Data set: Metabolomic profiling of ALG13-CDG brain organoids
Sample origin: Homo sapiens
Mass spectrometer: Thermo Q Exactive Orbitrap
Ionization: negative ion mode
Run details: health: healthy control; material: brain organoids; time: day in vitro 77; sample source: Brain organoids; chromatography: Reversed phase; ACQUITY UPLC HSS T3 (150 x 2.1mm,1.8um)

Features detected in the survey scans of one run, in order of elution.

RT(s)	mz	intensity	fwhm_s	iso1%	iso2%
63	500.977	4.6e6	7	13	14
63	418.974	4.1e6	9	11	15
63	664.983	3.8e6	6	17	-
63	813.013	3.6e6	6	23	7
63	797.040	1.9e6	7	21	-
63	895.015	1.8e6	6	26	8
63	680.957	9.9e5	6	22	20
63	977.016	9.8e5	6	32	11
63	879.041	9.6e5	6	24	-
63	598.955	9.1e5	6	18	20
63	844.961	7.4e5	5	22	22
63	516.952	6.9e5	7	16	20
63	992.989	6.7e5	6	25	20
63	568.966	4.5e5	9	-	-
63	434.948	4.2e5	7	-	-
63	306.026	4.9e6	11	17	-
63	145.098	2.2e6	20	-	-
63	184.137	8.6e5	18	-	-
63	305.015	4.3e5	3	-	-
64	173.104	1.4e6	10	8	-
64	552.991	8.3e5	10	17	-
64	337.110	4.1e5	11	-	-
64	391.107	5.8e5	10	-	-
64	473.111	5.1e5	9	-	-
65	209.004	1.9e6	19	-	-
65	227.101	1.6e6	13	10	-
65	255.107	8.4e5	13	-	-
65	309.104	6.2e5	12	-	-
65	263.097	4.6e5	5	-	-
65	266.139	4.4e5	13	-	-
67	236.065	9.9e5	8	-	-
68	154.062	2.3e6	8	7	-
69	497.957	1.5e6	19	-	-
69	94.030	1.1e6	47	-	-
69	173.104	1.1e6	10	-	-
69	579.961	5.5e5	13	-	-
69	156.991	1.2e7	6	-	-
69	141.021	1.1e6	8	-	-
69	142.975	6.1e5	23	-	-
69	141.021	4.2e5	12	-	-
70	496.959	4.8e5	15	-	-
71	127.001	8.1e6	9	-	-
71	415.953	1.1e6	14	-	-
71	141.015	8.6e5	8	-	-
73	119.035	4.2e6	32	-	-
74	221.958	5.1e5	8	-	-
74	116.929	8.4e6	8	-	-
74	399.980	3.1e6	13	-	-
74	398.982	1.4e6	13	-	-
74	467.968	6.0e5	12	-	-
74	400.977	4.6e5	15	-	-
76	414.956	4.2e5	13	-	-
77	314.978	6.3e5	15	-	-
77	385.964	4.7e5	11	-	-
77	317.976	5.9e6	15	8	1
77	316.978	3.1e6	13	9	39
77	333.950	6.3e5	16	-	-
78	303.961	8.8e5	10	8	-
78	174.934	4.4e5	15	-	-
80	158.939	5.5e6	7	-	-
80	238.969	9.5e5	13	7	-
81	271.940	7.9e5	11	-	-
81	220.960	7.4e5	11	8	-
81	237.975	4.3e5	14	-	-
82	119.035	3.2e6	6	-	-
82	370.922	4.5e5	10	-	-
83	116.929	9.4e6	4	-	-
83	236.971	6.6e6	14	-	-
83	102.056	4.8e6	2	-	-
83	249.978	4.2e6	14	-	-
83	232.975	4.0e6	14	6	3
83	221.958	1.8e6	11	6	-
83	236.977	1.6e6	14	18	-
83	155.002	1.6e6	15	-	-
83	207.968	1.6e6	14	5	-
83	177.968	1.1e6	11	-	-
83	208.950	1.1e6	14	5	-
83	240.969	6.3e5	13	-	-
83	201.958	4.6e5	13	-	-
83	235.963	4.3e5	11	-	-
84	115.921	4.8e6	5	-	-
84	184.059	2.3e6	4	6	-
84	265.000	1.1e6	3	7	-
84	279.015	4.5e6	4	9	-
84	278.018	1.9e6	4	5	39
84	99.926	8.3e5	22	-	-
84	322.057	7.1e5	3	-	-
84	361.018	4.6e5	4	-	-
84	276.017	4.1e5	4	-	-
85	102.056	9.7e6	4	4	-
85	235.978	9.7e5	14	-	-
85	159.939	6.9e5	13	11	-
85	140.012	4.4e5	17	-	-
86	96.970	1.0e6	23	-	-
86	145.062	3.0e6	2	-	-
86	291.988	1.5e6	16	-	-
87	74.025	3.1e6	2	-	-
87	220.119	6.7e5	4	-	-
88	141.017	8.5e6	3	-	-
88	250.984	1.8e6	4	7	-
